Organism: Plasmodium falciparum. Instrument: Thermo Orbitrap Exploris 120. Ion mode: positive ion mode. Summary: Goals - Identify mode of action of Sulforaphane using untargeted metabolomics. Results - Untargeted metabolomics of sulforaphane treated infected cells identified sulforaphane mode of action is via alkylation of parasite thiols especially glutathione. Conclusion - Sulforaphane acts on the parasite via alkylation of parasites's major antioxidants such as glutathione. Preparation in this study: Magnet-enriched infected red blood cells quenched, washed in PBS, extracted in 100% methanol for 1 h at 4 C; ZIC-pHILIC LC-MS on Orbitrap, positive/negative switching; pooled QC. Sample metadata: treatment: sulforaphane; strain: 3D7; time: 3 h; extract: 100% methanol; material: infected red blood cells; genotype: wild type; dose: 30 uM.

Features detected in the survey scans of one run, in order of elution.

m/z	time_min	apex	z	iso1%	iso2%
448.291	17.83	3.6e5	-	-	-
231.170	17.83	3.5e5	-	-	-
257.222	17.83	3.5e5	-	-	-
163.133	17.83	3.3e5	-	-	-
308.091	17.83	3.1e5	-	-	-
151.096	17.83	2.9e5	-	-	-
227.168	17.85	1.7e6	-	-	-
114.091	17.85	1.1e6	-	-	-
194.118	17.85	9.7e5	-	-	-
100.112	17.85	9.1e5	-	-	-
614.421	17.85	8.8e5	1	33	-
273.237	17.85	7.5e5	-	-	-
275.175	17.85	5.6e5	-	-	-
299.221	17.85	5.4e5	-	-	-
310.201	17.85	5.4e5	-	-	-
625.237	17.85	4.9e5	-	-	-
291.243	17.85	4.7e5	-	-	-
250.180	17.85	4.7e5	-	-	-
313.176	17.85	4.4e5	-	-	-
347.233	17.85	3.9e5	-	-	-
254.248	17.85	3.6e5	-	-	-
227.187	17.85	3.4e5	-	-	-
232.181	17.85	3.2e5	-	-	-
293.222	17.85	3.1e5	-	-	-
499.344	17.85	2.8e5	-	-	-
336.311	17.85	2.7e5	-	-	-
272.197	17.87	3.1e5	-	-	-
241.191	17.87	3.0e5	-	-	-
812.544	17.88	8.9e5	-	-	-
624.236	17.88	6.8e5	-	-	-
291.253	17.88	5.8e5	-	-	-
234.185	17.88	5.1e5	-	-	-
247.181	17.88	4.9e5	-	-	-
632.492	17.88	4.9e5	-	-	-
112.087	17.88	4.1e5	-	-	-
172.133	17.88	4.0e5	-	-	-
731.606	17.88	3.7e5	-	-	-
193.134	17.88	3.3e5	-	-	-
275.258	17.88	2.7e5	-	-	-
343.296	17.90	2.5e6	1	22	-
475.873	17.90	1.4e6	2	48	-
227.185	17.90	1.0e6	-	-	-
703.575	17.90	9.8e5	-	-	-
348.257	17.90	8.0e5	-	-	-
238.144	17.90	7.5e5	-	-	-
235.180	17.90	6.1e5	-	-	-
229.191	17.90	6.0e5	-	-	-
453.382	17.90	5.6e5	-	-	-
788.672	17.90	4.9e5	-	-	-
617.180	17.90	4.5e5	-	-	-
649.811	17.90	4.4e5	-	-	-
371.327	17.90	4.3e5	-	-	-
261.160	17.90	3.5e5	-	-	-
400.244	17.91	1.4e6	-	-	-
697.522	17.91	1.3e6	-	-	-
308.280	17.91	1.1e6	-	-	-
285.254	17.91	5.9e5	-	-	-
303.207	17.91	5.9e5	-	-	-
230.175	17.91	5.3e5	-	-	-
210.185	17.91	4.7e5	-	-	-
399.251	17.91	4.6e5	-	-	-
227.200	17.91	4.4e5	-	-	-
231.186	17.91	3.3e5	-	-	-
811.669	17.91	3.3e5	-	-	-
245.201	17.91	3.1e5	-	-	-
217.107	17.91	2.7e5	-	-	-
352.306	17.93	1.7e6	-	-	-
678.516	17.93	7.6e5	-	-	-
145.097	17.93	6.4e5	-	-	-
679.441	17.93	4.9e5	-	-	-
334.260	17.93	4.7e5	-	-	-
216.179	17.93	4.6e5	-	-	-
113.071	17.93	4.4e5	-	-	-
768.554	17.93	3.4e5	-	-	-
227.160	17.93	3.3e5	-	-	-
380.337	17.93	3.2e5	-	-	-
461.374	17.93	3.1e5	-	-	-
344.074	17.93	3.0e5	-	-	-
838.561	17.93	2.6e5	-	-	-
446.323	17.94	1.6e6	1	33	-
331.254	17.94	6.5e5	-	-	-
645.108	17.94	5.8e5	-	-	-
679.572	17.94	5.7e5	-	-	-
316.260	17.94	4.7e5	-	-	-
227.188	17.94	3.8e5	-	-	-
350.327	17.94	3.3e5	-	-	-
453.410	17.94	2.7e5	-	-	-
340.274	17.96	1.1e6	-	-	-
628.306	17.96	4.4e5	-	-	-
438.369	17.96	4.2e5	-	-	-
180.102	17.96	2.8e5	-	-	-
789.548	17.96	2.7e5	-	-	-
248.165	17.97	1.4e6	-	-	-
703.499	17.97	8.5e5	-	-	-
641.106	17.97	8.1e5	-	-	-
453.304	17.97	7.7e5	-	-	-
229.179	17.97	7.7e5	-	-	-
452.322	17.97	5.0e5	-	-	-
113.337	17.97	4.8e5	-	-	-
100.076	17.97	3.8e5	-	-	-
215.175	17.99	2.6e6	-	-	-
476.330	17.99	1.4e6	-	-	-
671.825	17.99	7.7e5	-	-	-
649.510	17.99	5.4e5	-	-	-
80.508	17.99	4.0e5	-	-	-
632.400	18.00	9.1e5	-	-	-
645.510	18.00	6.8e5	-	-	-
187.126	18.00	6.4e5	-	-	-
313.249	18.00	4.5e5	-	-	-
423.183	18.02	1.3e6	-	-	-
340.248	18.02	1.1e6	-	-	-
198.149	18.02	9.2e5	-	-	-
210.168	18.02	4.1e5	-	-	-
645.308	18.03	1.5e6	-	-	-
566.428	18.03	1.4e6	-	-	-
651.412	18.03	1.4e6	-	-	-
671.090	18.03	9.2e5	-	-	-
648.319	18.03	7.1e5	-	-	-
679.429	18.03	6.5e5	-	-	-
160.133	18.03	3.3e5	-	-	-
667.422	18.05	1.6e6	-	-	-
671.723	18.05	1.5e6	-	-	-
658.516	18.05	1.2e6	-	-	-
292.227	18.05	9.3e5	-	-	-
680.013	18.05	9.3e5	-	-	-
627.899	18.05	7.1e5	-	-	-
113.337	18.05	5.8e5	-	-	-
335.279	18.05	5.0e5	-	-	-
636.402	18.06	2.3e6	-	-	-
663.020	18.06	1.3e6	-	-	-
654.014	18.06	1.2e6	-	-	-
624.214	18.06	9.9e5	-	-	-
656.414	18.06	9.5e5	-	-	-
667.322	18.06	9.3e5	-	-	-
664.418	18.06	9.2e5	-	-	-
652.321	18.06	8.4e5	-	-	-
652.593	18.06	7.3e5	-	-	-
739.353	18.06	7.0e5	-	-	-
744.468	18.06	4.6e5	-	-	-
658.415	18.08	1.7e6	-	-	-
227.168	18.08	1.6e6	-	-	-
685.131	18.08	1.1e6	-	-	-
614.390	18.08	1.1e6	-	-	-
632.219	18.08	1.0e6	-	-	-
667.221	18.08	9.7e5	-	-	-
636.804	18.08	9.5e5	-	-	-
666.087	18.08	8.9e5	-	-	-
454.374	18.08	7.9e5	-	-	-
401.247	18.08	7.0e5	-	-	-
658.314	18.08	6.8e5	-	-	-
436.336	18.08	5.9e5	-	-	-
453.281	18.08	5.2e5	-	-	-
401.251	18.08	4.8e5	-	-	-
454.295	18.08	4.1e5	-	-	-
628.437	18.09	2.5e6	-	-	-
654.115	18.09	1.8e6	-	-	-
469.339	18.09	1.8e6	1	33	-
632.101	18.09	1.7e6	-	-	-
790.560	18.09	1.7e6	-	-	-
619.479	18.09	1.4e6	-	-	-
640.905	18.09	1.4e6	-	-	-
645.209	18.09	1.3e6	-	-	-
542.428	18.09	1.2e6	-	-	-
649.511	18.09	1.1e6	-	-	-
566.930	18.09	1.1e6	-	-	-
652.505	18.09	8.5e5	-	-	-
435.323	18.09	7.8e5	-	-	-
463.352	18.09	7.3e5	-	-	-
440.358	18.09	7.2e5	-	-	-
412.305	18.09	7.2e5	-	-	-
676.609	18.09	6.8e5	-	-	-
654.616	18.09	6.5e5	-	-	-
661.085	18.09	6.5e5	-	-	-
699.548	18.09	6.4e5	-	-	-
645.110	18.09	5.9e5	-	-	-
734.797	18.09	4.7e5	-	-	-
229.182	18.11	1.7e6	-	-	-
906.683	18.11	1.6e6	1	47	-
441.344	18.11	1.4e6	-	-	-
676.127	18.11	1.2e6	-	-	-
396.332	18.11	1.2e6	-	-	-
788.543	18.11	1.1e6	-	-	-
685.234	18.11	1.1e6	-	-	-
640.496	18.11	1.1e6	-	-	-
680.874	18.11	9.0e5	-	-	-
676.327	18.11	8.5e5	-	-	-
636.603	18.11	8.3e5	-	-	-
745.557	18.11	7.9e5	-	-	-
113.337	18.11	7.4e5	-	-	-
729.904	18.11	7.1e5	-	-	-
496.882	18.11	6.8e5	-	-	-
846.152	18.11	6.3e5	-	-	-
700.329	18.11	5.3e5	-	-	-
137.346	18.11	5.1e5	-	-	-
526.432	18.11	4.8e5	-	-	-
498.322	18.11	4.2e5	-	-	-
403.271	18.12	1.7e6	-	-	-
649.610	18.12	1.6e6	-	-	-
77.394	18.12	1.6e6	-	-	-
654.315	18.12	1.3e6	-	-	-
